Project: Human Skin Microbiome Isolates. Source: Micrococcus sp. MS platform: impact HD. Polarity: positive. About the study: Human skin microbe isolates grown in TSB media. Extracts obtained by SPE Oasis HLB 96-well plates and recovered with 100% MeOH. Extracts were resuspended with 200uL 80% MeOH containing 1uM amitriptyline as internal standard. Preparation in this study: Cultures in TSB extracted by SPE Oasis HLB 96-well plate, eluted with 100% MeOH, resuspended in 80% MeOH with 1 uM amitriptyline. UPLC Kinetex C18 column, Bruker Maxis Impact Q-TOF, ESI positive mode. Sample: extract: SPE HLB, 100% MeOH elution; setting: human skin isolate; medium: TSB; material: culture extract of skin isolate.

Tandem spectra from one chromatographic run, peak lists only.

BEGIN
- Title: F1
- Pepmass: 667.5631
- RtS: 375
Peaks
115.0596 | 999
116.0441 | 175
116.0627 | 87
133.0722 | 74
159.0546 | 106
237.2073 | 63
254.2340 | 52
283.2507 | 107
311.2830 | 103
333.2815 | 150
351.2921 | 686
352.2777 | 425
353.2816 | 111
369.3032 | 457
370.3076 | 145
387.3133 | 78
495.4383 | 94
667.5637 | 600
END

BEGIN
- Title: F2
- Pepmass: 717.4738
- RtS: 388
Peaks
137.0452 | 30
176.9709 | 32
194.9840 | 999
195.9895 | 25
475.2360 | 20
523.4728 | 84
524.4755 | 93
545.4528 | 43
605.3770 | 26
715.5669 | 34
END

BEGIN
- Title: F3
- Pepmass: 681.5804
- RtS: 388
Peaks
115.0598 | 999
116.0442 | 134
159.0541 | 82
237.2041 | 94
294.0907 | 92
306.0852 | 118
311.2838 | 106
333.2822 | 213
349.2741 | 84
350.2626 | 97
351.2917 | 506
352.2797 | 322
353.2802 | 87
369.3044 | 313
370.3049 | 87
387.3163 | 108
398.3349 | 146
681.5819 | 415
END

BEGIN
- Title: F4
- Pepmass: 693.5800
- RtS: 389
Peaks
115.0590 | 529
232.0802 | 125
260.0804 | 228
262.0925 | 130
277.1060 | 177
278.0905 | 118
288.0746 | 123
305.1006 | 385
306.0880 | 461
311.2833 | 524
312.2852 | 112
377.3095 | 289
378.2946 | 206
395.3206 | 266
523.4702 | 999
524.4742 | 286
690.5496 | 131
693.5778 | 370
END

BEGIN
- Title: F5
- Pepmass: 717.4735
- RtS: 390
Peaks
95.0539 | 22
123.0894 | 29
194.9840 | 999
195.9855 | 54
196.9879 | 25
493.2516 | 24
523.4701 | 155
524.4796 | 47
545.4538 | 43
605.3710 | 23
715.5684 | 22
END

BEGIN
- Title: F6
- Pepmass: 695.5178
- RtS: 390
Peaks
115.0597 | 744
116.0434 | 120
260.0765 | 237
262.0938 | 132
277.1054 | 111
278.0898 | 167
288.0748 | 196
299.2473 | 117
305.1023 | 408
306.0869 | 450
311.2842 | 753
324.0998 | 164
377.3093 | 286
378.2964 | 248
395.3192 | 323
523.4705 | 999
524.4720 | 403
693.5754 | 437
END

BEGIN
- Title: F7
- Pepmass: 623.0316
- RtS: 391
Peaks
125.9655 | 42
269.9242 | 51
289.9318 | 71
331.9441 | 115
351.9503 | 67
373.9567 | 46
393.9645 | 212
413.9709 | 156
415.9663 | 134
455.9823 | 190
457.9791 | 46
475.9898 | 203
477.9860 | 378
478.9802 | 44
540.0040 | 941
541.0064 | 106
558.0146 | 325
623.0316 | 999
END

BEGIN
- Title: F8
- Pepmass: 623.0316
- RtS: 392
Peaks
289.9312 | 67
331.9442 | 117
333.9389 | 47
351.9503 | 75
353.9478 | 51
393.9635 | 231
413.9713 | 141
415.9669 | 132
455.9832 | 202
457.9795 | 54
475.9891 | 229
477.9861 | 386
478.9851 | 44
540.0045 | 975
541.0059 | 103
558.0153 | 298
559.0154 | 42
623.0318 | 999
END

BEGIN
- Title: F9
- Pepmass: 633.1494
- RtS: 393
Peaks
194.9833 | 40
223.0529 | 15
224.0483 | 10
225.0428 | 14
226.0297 | 12
268.9827 | 11
284.9981 | 26
285.9980 | 14
286.9993 | 13
299.0508 | 10
301.0428 | 12
355.0572 | 26
356.0572 | 20
357.0659 | 30
358.0599 | 16
361.0185 | 14
631.4811 | 10
633.1509 | 999
END

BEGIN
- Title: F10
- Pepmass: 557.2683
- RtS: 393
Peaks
256.2470 | 62
263.1271 | 55
283.2520 | 154
360.1780 | 92
555.4181 | 56
557.2690 | 999
END

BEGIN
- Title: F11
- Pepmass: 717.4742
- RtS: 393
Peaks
137.0444 | 30
176.9720 | 53
194.9845 | 999
195.9872 | 48
475.2324 | 22
521.4493 | 26
523.4698 | 223
524.4695 | 89
525.4731 | 22
545.4479 | 51
605.3787 | 23
715.3671 | 23
715.4477 | 26
715.5606 | 33
END

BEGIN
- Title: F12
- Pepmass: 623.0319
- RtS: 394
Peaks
269.9248 | 45
289.9318 | 77
290.9162 | 48
331.9452 | 113
351.9506 | 75
353.9492 | 48
393.9638 | 228
395.9597 | 43
413.9719 | 127
415.9675 | 136
455.9829 | 182
457.9785 | 65
475.9896 | 215
477.9857 | 358
540.0045 | 991
541.0069 | 99
558.0154 | 307
623.0325 | 999
END

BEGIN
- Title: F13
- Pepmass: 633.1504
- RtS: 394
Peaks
194.9845 | 15
223.0470 | 26
224.0416 | 10
225.0296 | 22
227.0241 | 11
283.0367 | 11
284.9977 | 21
286.9984 | 22
299.0469 | 11
300.0536 | 17
301.0474 | 16
302.0466 | 8
355.0653 | 20
356.0586 | 30
357.0603 | 44
358.0618 | 13
361.0167 | 10
633.1503 | 999
END

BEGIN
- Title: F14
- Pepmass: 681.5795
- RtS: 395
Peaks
70.0323 | 100
115.0597 | 999
116.0441 | 163
133.0704 | 81
297.2696 | 74
311.2809 | 153
333.2827 | 146
349.2737 | 71
350.2688 | 79
351.2929 | 574
352.2858 | 255
353.2807 | 99
367.2908 | 79
369.3026 | 474
370.3065 | 117
509.4514 | 69
678.4958 | 54
681.5790 | 499
END

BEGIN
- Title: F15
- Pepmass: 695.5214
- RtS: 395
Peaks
115.0595 | 644
116.0431 | 170
232.0812 | 153
260.0785 | 322
262.0921 | 298
278.0901 | 211
288.0742 | 217
299.2466 | 165
306.0865 | 982
307.0901 | 259
311.2852 | 558
312.2894 | 134
377.3083 | 273
378.2961 | 209
395.3206 | 334
523.4683 | 999
524.4709 | 369
693.5773 | 477
END

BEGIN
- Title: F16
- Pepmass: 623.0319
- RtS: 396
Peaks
269.9238 | 44
289.9320 | 81
290.9160 | 46
291.9268 | 47
331.9432 | 118
351.9525 | 93
353.9454 | 50
393.9637 | 226
413.9707 | 149
415.9661 | 135
455.9826 | 188
457.9787 | 71
475.9889 | 243
477.9852 | 391
540.0043 | 999
541.0056 | 82
558.0151 | 302
623.0319 | 988
END

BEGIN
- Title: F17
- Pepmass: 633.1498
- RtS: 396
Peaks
194.9841 | 40
223.0497 | 31
224.0526 | 29
225.0315 | 37
227.0250 | 11
268.9800 | 11
283.0343 | 11
284.9990 | 25
299.0507 | 19
300.0527 | 26
301.0495 | 23
355.0610 | 35
356.0619 | 33
357.0594 | 59
358.0608 | 17
361.0196 | 20
439.3762 | 11
633.1508 | 999
END

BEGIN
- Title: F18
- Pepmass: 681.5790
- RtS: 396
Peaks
109.0743 | 51
115.0597 | 999
116.0435 | 109
133.0725 | 114
141.0393 | 49
159.0540 | 95
237.2082 | 77
297.2656 | 73
311.2875 | 94
333.2778 | 52
349.2752 | 51
351.2915 | 559
352.2766 | 179
353.2874 | 57
369.3020 | 413
370.3068 | 106
679.5768 | 79
681.5767 | 481
END

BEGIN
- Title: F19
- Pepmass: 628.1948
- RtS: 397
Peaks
223.0468 | 418
224.0496 | 210
225.0256 | 376
266.9882 | 129
281.0375 | 305
284.9976 | 738
286.0017 | 199
299.0511 | 701
300.0494 | 370
303.0132 | 119
311.2823 | 139
355.0619 | 999
356.0648 | 376
357.0579 | 248
359.0211 | 395
360.0246 | 158
371.0898 | 138
625.0344 | 249
END

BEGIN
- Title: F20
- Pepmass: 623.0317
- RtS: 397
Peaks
289.9317 | 77
290.9159 | 49
329.9479 | 50
331.9449 | 113
351.9513 | 88
353.9482 | 51
373.9550 | 43
393.9645 | 207
413.9700 | 136
415.9663 | 121
455.9835 | 188
457.9789 | 77
475.9892 | 215
477.9853 | 369
540.0036 | 999
541.0055 | 102
558.0150 | 333
623.0324 | 989
END

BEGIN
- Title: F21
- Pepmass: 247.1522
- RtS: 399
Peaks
83.0296 | 41
107.0327 | 116
120.0553 | 179
124.0612 | 999
125.0644 | 84
148.0644 | 212
154.0522 | 50
165.0920 | 112
189.0944 | 44
END

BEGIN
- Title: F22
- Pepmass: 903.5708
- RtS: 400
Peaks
711.4280 | 13
739.4628 | 26
740.4379 | 17
845.5272 | 15
846.5349 | 13
901.5499 | 13
903.5688 | 999
END

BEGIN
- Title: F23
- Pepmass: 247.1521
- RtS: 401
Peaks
98.0309 | 34
107.0334 | 105
120.0549 | 60
124.0610 | 999
125.0654 | 59
148.0636 | 217
154.0506 | 86
165.0923 | 53
END

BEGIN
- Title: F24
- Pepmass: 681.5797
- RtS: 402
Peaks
115.0593 | 999
116.0429 | 148
133.0714 | 93
159.0560 | 115
237.2037 | 119
283.2554 | 96
311.2849 | 248
333.2831 | 193
351.2905 | 453
352.2784 | 348
353.2887 | 99
367.2874 | 116
369.3041 | 394
370.3055 | 149
509.4529 | 184
510.4571 | 80
679.5602 | 130
681.5786 | 621
END

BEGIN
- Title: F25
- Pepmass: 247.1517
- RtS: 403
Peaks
66.0013 | 22
98.0315 | 35
107.0316 | 72
120.0563 | 26
124.0609 | 999
125.0598 | 23
148.0643 | 202
149.0700 | 21
154.0509 | 52
165.0913 | 118
189.0919 | 22
END

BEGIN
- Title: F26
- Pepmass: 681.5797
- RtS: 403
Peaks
115.0601 | 999
116.0440 | 194
116.0645 | 67
133.0718 | 93
159.0545 | 64
311.2834 | 102
333.2831 | 148
349.2747 | 89
351.2943 | 430
352.2776 | 310
353.2851 | 86
367.2871 | 69
369.3041 | 367
370.3069 | 130
509.4542 | 84
510.4502 | 73
565.5269 | 60
681.5780 | 409
END

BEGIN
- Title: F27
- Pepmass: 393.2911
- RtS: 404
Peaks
149.0001 | 999
150.0019 | 59
165.0276 | 54
167.0147 | 59
177.0675 | 57
391.1953 | 69
391.2745 | 254
393.2891 | 428
END

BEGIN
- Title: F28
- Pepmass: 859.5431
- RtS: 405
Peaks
194.9845 | 8
393.2925 | 9
400.3543 | 6
495.2906 | 5
739.4508 | 6
859.5422 | 999
END

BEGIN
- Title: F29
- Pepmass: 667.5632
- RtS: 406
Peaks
115.0598 | 999
116.0438 | 193
116.0624 | 72
133.0729 | 66
159.0536 | 78
237.2063 | 83
283.2510 | 195
311.2848 | 225
333.2808 | 140
351.2911 | 617
352.2791 | 333
353.2791 | 90
369.3022 | 535
370.3081 | 97
387.3147 | 89
495.4350 | 62
523.4683 | 66
667.5612 | 547
END

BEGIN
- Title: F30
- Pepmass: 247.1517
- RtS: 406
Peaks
98.0310 | 23
107.0325 | 69
120.0533 | 64
124.0608 | 999
125.0633 | 113
132.0319 | 26
148.0634 | 331
149.0635 | 37
154.0529 | 64
165.0938 | 97
189.0938 | 29
END

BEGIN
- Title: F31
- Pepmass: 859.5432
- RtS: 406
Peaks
571.3017 | 8
739.4419 | 6
857.6373 | 6
859.5433 | 999
END

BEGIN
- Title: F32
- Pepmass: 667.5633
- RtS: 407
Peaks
70.0321 | 66
115.0601 | 999
116.0441 | 156
116.0611 | 95
133.0719 | 56
159.0560 | 78
237.2069 | 79
283.2503 | 192
311.2856 | 174
333.2798 | 100
351.2936 | 543
352.2812 | 272
353.2828 | 95
369.3026 | 421
370.3046 | 120
387.3154 | 68
523.4698 | 47
667.5634 | 575
END

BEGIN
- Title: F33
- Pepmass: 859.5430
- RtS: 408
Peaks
194.9849 | 8
400.3474 | 7
689.5489 | 6
859.5433 | 999
END

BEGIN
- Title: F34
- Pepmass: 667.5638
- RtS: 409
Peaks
70.0323 | 63
115.0597 | 999
116.0438 | 215
116.0629 | 66
133.0707 | 86
159.0549 | 103
237.2059 | 72
283.2507 | 241
311.2837 | 175
333.2798 | 225
351.2916 | 586
352.2786 | 407
353.2799 | 87
369.3036 | 588
370.3043 | 132
387.3163 | 58
495.4365 | 70
667.5625 | 541
END

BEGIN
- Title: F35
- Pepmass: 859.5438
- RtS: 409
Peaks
194.9802 | 12
356.2418 | 10
857.1866 | 18
859.5437 | 999
END

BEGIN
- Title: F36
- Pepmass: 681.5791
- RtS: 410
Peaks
70.0324 | 90
115.0594 | 999
116.0436 | 153
116.0625 | 77
133.0717 | 78
159.0561 | 144
311.2865 | 140
333.2864 | 82
334.2791 | 62
349.2746 | 122
351.2937 | 476
352.2791 | 275
369.3040 | 449
370.3107 | 124
387.3170 | 71
509.4495 | 130
679.5593 | 79
681.5771 | 477
END

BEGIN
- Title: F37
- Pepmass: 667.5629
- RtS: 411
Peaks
70.0316 | 70
115.0595 | 999
116.0442 | 140
116.0624 | 60
133.0724 | 101
159.0551 | 101
237.2056 | 73
283.2498 | 201
311.2847 | 204
333.2788 | 141
351.2925 | 651
352.2782 | 428
353.2815 | 76
369.3032 | 492
370.3053 | 167
387.3141 | 93
523.4683 | 70
667.5615 | 563
END

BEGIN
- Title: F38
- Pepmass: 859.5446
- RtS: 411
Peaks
856.2144 | 13
857.1799 | 27
859.5433 | 999
END

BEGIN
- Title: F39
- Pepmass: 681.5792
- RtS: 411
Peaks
70.0315 | 55
115.0595 | 999
116.0438 | 109
133.0731 | 101
141.0410 | 59
311.2866 | 67
312.2867 | 60
333.2789 | 126
334.2834 | 70
351.2925 | 410
352.2761 | 353
353.2791 | 100
369.3038 | 561
370.3074 | 106
509.4525 | 195
510.4610 | 79
679.4717 | 66
681.5760 | 419
END

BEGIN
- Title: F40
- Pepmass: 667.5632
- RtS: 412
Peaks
70.0324 | 93
115.0597 | 999
116.0431 | 196
116.0622 | 106
133.0718 | 88
159.0538 | 111
237.2054 | 63
283.2516 | 214
311.2857 | 211
333.2799 | 191
351.2922 | 503
352.2794 | 376
353.2831 | 61
359.0198 | 56
369.3026 | 532
370.3058 | 133
387.3139 | 64
667.5656 | 516
END

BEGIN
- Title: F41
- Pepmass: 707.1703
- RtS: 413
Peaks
115.0589 | 24
194.9830 | 85
223.0473 | 34
285.0006 | 19
299.0482 | 28
301.0484 | 24
355.0591 | 35
356.0610 | 18
357.0613 | 30
359.0206 | 22
361.0154 | 30
377.3115 | 15
431.0808 | 17
537.4861 | 56
538.4907 | 16
704.4550 | 16
704.4933 | 14
707.1697 | 999
END

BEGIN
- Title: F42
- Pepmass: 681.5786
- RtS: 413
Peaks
70.0310 | 122
115.0594 | 999
116.0450 | 311
133.0758 | 113
237.2062 | 101
284.9970 | 86
297.2656 | 152
311.2790 | 178
333.2792 | 168
351.2920 | 586
352.2797 | 426
353.2821 | 165
355.0564 | 122
369.3032 | 698
370.3094 | 218
509.4504 | 169
510.4604 | 125
681.5778 | 627
END

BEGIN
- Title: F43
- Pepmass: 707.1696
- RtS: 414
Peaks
115.0593 | 13
194.9849 | 48
223.0467 | 25
284.9978 | 15
286.9959 | 16
299.0500 | 25
300.0519 | 18
301.0492 | 14
355.0620 | 51
356.0606 | 27
357.0587 | 47
359.0227 | 17
360.0186 | 17
361.0169 | 21
430.0847 | 19
431.0789 | 17
537.4858 | 34
707.1694 | 999
END

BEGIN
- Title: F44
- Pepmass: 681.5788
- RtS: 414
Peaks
115.0598 | 999
116.0435 | 147
159.0540 | 110
237.2045 | 198
299.0474 | 135
311.2845 | 151
333.2801 | 270
351.2918 | 822
352.2776 | 374
353.2826 | 116
355.0610 | 267
359.0173 | 225
369.3015 | 618
370.3044 | 258
429.0866 | 99
509.4543 | 321
510.4576 | 134
681.5773 | 783
END

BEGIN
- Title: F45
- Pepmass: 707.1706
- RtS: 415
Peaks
115.0596 | 23
194.9836 | 49
223.0466 | 30
224.0482 | 17
225.0445 | 17
284.9989 | 27
299.0492 | 23
301.0464 | 19
355.0618 | 43
356.0638 | 20
357.0594 | 50
358.0574 | 18
359.0183 | 24
360.0188 | 22
361.0175 | 32
537.4837 | 41
646.4662 | 17
707.1705 | 999
END

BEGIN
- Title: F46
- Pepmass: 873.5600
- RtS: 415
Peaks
194.9820 | 8
708.1685 | 5
873.5595 | 999
END

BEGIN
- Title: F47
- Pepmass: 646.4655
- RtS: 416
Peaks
70.0305 | 13
115.0602 | 16
123.0939 | 8
194.9844 | 70
351.3005 | 11
404.1991 | 8
422.2112 | 25
453.3885 | 11
454.3835 | 9
523.4719 | 15
534.3370 | 96
535.3425 | 22
545.4536 | 14
643.4697 | 11
644.0110 | 12
644.4764 | 12
646.4664 | 999
END

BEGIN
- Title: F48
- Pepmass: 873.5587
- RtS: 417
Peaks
873.5589 | 999
END

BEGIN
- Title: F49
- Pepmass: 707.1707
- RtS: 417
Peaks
73.0152 | 26
115.0605 | 46
194.9845 | 141
223.0479 | 42
225.0237 | 25
299.0502 | 67
355.0623 | 45
356.0624 | 50
357.0573 | 51
359.0152 | 31
361.0198 | 32
377.3073 | 30
395.3189 | 39
537.4882 | 82
538.4835 | 26
607.3877 | 28
646.4612 | 39
707.1700 | 999
END

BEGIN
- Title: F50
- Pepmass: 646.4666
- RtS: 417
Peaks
115.0581 | 9
116.0439 | 11
194.9838 | 53
333.2809 | 8
369.3049 | 8
401.2018 | 10
422.2046 | 8
453.3876 | 20
523.4727 | 17
524.4700 | 11
534.3381 | 73
535.3441 | 43
536.3477 | 12
643.4283 | 6
643.4857 | 6
643.5238 | 6
646.4658 | 999
END

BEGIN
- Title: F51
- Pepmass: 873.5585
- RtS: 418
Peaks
873.5588 | 999
END

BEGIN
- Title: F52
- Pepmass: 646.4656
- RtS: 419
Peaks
97.0725 | 6
115.0607 | 13
194.9851 | 34
351.2970 | 8
404.2009 | 7
422.2162 | 12
517.3074 | 6
534.3362 | 85
535.3377 | 25
536.3468 | 10
545.4545 | 7
644.0151 | 8
644.5272 | 7
646.4663 | 999
END

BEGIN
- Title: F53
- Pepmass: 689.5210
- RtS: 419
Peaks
95.0559 | 226
109.0011 | 281
111.0892 | 203
123.0911 | 215
127.0132 | 423
137.1087 | 214
145.0260 | 765
211.1886 | 663
285.2292 | 218
299.2470 | 219
355.2395 | 999
356.2425 | 225
369.2562 | 911
370.2572 | 209
373.2500 | 245
387.2657 | 248
686.4390 | 794
687.4470 | 199
END

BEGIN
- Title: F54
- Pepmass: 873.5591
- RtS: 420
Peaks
873.4097 | 5
873.5587 | 999
END

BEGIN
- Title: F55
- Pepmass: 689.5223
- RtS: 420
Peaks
95.0558 | 166
109.0011 | 199
109.0746 | 214
111.0892 | 137
123.0919 | 213
127.0134 | 277
137.1095 | 172
145.0256 | 359
211.1871 | 425
225.2049 | 150
299.2465 | 173
355.2394 | 491
356.2434 | 170
369.2572 | 537
373.2538 | 205
387.2686 | 180
686.4401 | 999
687.4432 | 210
END

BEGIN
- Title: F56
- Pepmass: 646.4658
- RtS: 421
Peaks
184.8692 | 11
194.9849 | 41
284.8031 | 18
351.2904 | 13
391.2811 | 11
448.3059 | 12
453.3867 | 20
501.9186 | 19
517.3071 | 12
523.4797 | 20
534.3364 | 110
535.3406 | 22
536.3500 | 12
545.4477 | 15
643.4366 | 17
643.5331 | 11
644.0041 | 17
646.4664 | 999
END

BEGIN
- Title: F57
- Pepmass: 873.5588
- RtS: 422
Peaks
873.5591 | 999
END

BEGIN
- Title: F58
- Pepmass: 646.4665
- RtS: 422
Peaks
193.0617 | 16
194.9843 | 83
351.2938 | 20
453.3993 | 18
523.4678 | 28
524.4835 | 15
525.4794 | 14
534.3375 | 85
535.3383 | 20
643.5140 | 15
644.0112 | 18
644.5063 | 16
646.4651 | 999
END

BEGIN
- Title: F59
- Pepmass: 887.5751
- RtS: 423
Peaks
136.0512 | 10
717.4681 | 16
739.4468 | 13
885.5625 | 10
887.5742 | 999
END

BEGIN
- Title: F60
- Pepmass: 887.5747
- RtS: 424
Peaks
194.9839 | 17
369.2541 | 6
717.4633 | 7
885.5648 | 6
887.5740 | 999
END

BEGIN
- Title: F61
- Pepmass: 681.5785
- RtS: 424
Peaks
115.0597 | 999
116.0460 | 115
183.0454 | 110
299.2448 | 310
311.2831 | 143
333.2794 | 115
334.2274 | 100
351.2920 | 550
352.2761 | 323
369.2531 | 274
369.3060 | 481
387.3135 | 125
495.2645 | 118
500.2031 | 97
509.4550 | 431
510.4594 | 98
607.3960 | 105
681.5727 | 455
END

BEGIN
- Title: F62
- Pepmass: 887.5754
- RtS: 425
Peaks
887.5746 | 999
END

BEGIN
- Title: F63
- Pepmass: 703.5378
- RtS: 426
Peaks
84.9975 | 144
95.0564 | 127
109.0000 | 142
109.0733 | 138
111.0890 | 182
123.0913 | 140
125.1065 | 107
127.0135 | 268
137.1080 | 127
145.0258 | 481
194.9838 | 260
207.1928 | 154
225.2049 | 242
299.2469 | 227
369.2557 | 999
370.2593 | 294
387.2682 | 321
388.2684 | 109
END

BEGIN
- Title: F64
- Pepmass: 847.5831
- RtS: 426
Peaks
109.0021 | 61
111.0891 | 66
127.0149 | 173
159.0408 | 46
183.0461 | 143
201.0561 | 49
207.1941 | 71
225.2064 | 82
297.2281 | 106
299.2463 | 999
300.2505 | 182
327.2405 | 88
369.2555 | 697
370.2589 | 157
387.2614 | 71
407.2722 | 99
425.2838 | 79
523.4687 | 52
END

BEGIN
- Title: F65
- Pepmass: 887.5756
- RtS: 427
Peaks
887.5746 | 999
END

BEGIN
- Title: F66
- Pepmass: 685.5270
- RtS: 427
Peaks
81.0016 | 88
85.0708 | 77
95.0560 | 161
97.0713 | 78
109.0004 | 156
109.0745 | 103
115.0596 | 86
123.0907 | 109
127.0134 | 112
137.1076 | 139
183.0456 | 117
207.1929 | 79
225.2034 | 101
299.2466 | 999
300.2523 | 235
327.2443 | 137
369.2551 | 853
370.2597 | 300
END

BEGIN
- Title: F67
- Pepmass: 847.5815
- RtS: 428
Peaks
84.9968 | 65
96.9984 | 57
109.0007 | 96
127.0130 | 171
137.1087 | 77
183.0455 | 124
201.0586 | 87
207.1937 | 73
225.2055 | 124
297.2310 | 89
299.2467 | 999
300.2505 | 299
327.2426 | 92
369.2553 | 887
370.2592 | 121
387.2668 | 55
407.2720 | 73
443.2964 | 51
END

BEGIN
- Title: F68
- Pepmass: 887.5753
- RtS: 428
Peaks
887.5752 | 999
END

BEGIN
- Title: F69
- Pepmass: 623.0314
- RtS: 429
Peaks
269.9239 | 43
289.9333 | 53
290.9142 | 48
331.9443 | 113
351.9522 | 83
393.9635 | 211
395.9588 | 41
413.9702 | 122
415.9658 | 141
455.9831 | 184
457.9800 | 60
475.9900 | 192
477.9846 | 389
478.9774 | 44
540.0038 | 999
541.0056 | 101
558.0154 | 323
623.0323 | 988
END

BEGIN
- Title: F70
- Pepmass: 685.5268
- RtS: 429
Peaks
95.0554 | 191
109.0021 | 160
109.0743 | 107
111.0900 | 126
115.0595 | 153
123.0906 | 119
127.0134 | 155
137.1071 | 149
183.0453 | 116
201.0587 | 112
225.2050 | 135
299.2449 | 820
300.2496 | 152
327.2406 | 213
369.2555 | 999
369.3038 | 112
370.2597 | 257
682.5853 | 140
END

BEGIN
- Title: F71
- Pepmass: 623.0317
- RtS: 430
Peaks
125.9661 | 44
289.9311 | 87
290.9165 | 40
331.9455 | 113
351.9502 | 83
353.9485 | 55
373.9556 | 40
393.9636 | 236
413.9713 | 143
415.9659 | 137
455.9839 | 198
457.9783 | 54
475.9898 | 222
477.9857 | 383
540.0036 | 999
541.0061 | 91
558.0147 | 314
623.0316 | 928
END

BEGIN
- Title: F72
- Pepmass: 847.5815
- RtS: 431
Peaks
97.0002 | 53
109.0019 | 102
109.0745 | 57
127.0120 | 147
183.0457 | 125
201.0564 | 114
225.2063 | 113
297.2291 | 102
299.2465 | 999
300.2525 | 174
327.2426 | 91
369.2555 | 617
370.2566 | 188
371.2635 | 73
387.2658 | 85
407.2752 | 89
685.5304 | 53
845.6034 | 56
END

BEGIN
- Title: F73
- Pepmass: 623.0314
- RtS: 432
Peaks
269.9241 | 38
289.9309 | 66
331.9433 | 102
351.9523 | 80
393.9642 | 196
395.9584 | 42
413.9704 | 131
415.9665 | 132
455.9833 | 199
457.9807 | 58
475.9906 | 208
477.9857 | 347
478.9848 | 39
540.0041 | 999
541.0070 | 90
558.0160 | 286
623.0316 | 859
END

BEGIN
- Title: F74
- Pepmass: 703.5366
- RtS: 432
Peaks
84.9985 | 112
95.0557 | 137
109.0003 | 187
109.0732 | 182
111.0894 | 133
123.0910 | 190
125.1069 | 108
127.0134 | 226
137.1084 | 148
145.0256 | 428
151.1254 | 141
194.9841 | 390
207.1930 | 145
225.2047 | 199
299.2472 | 225
369.2556 | 999
370.2607 | 228
387.2650 | 261
END
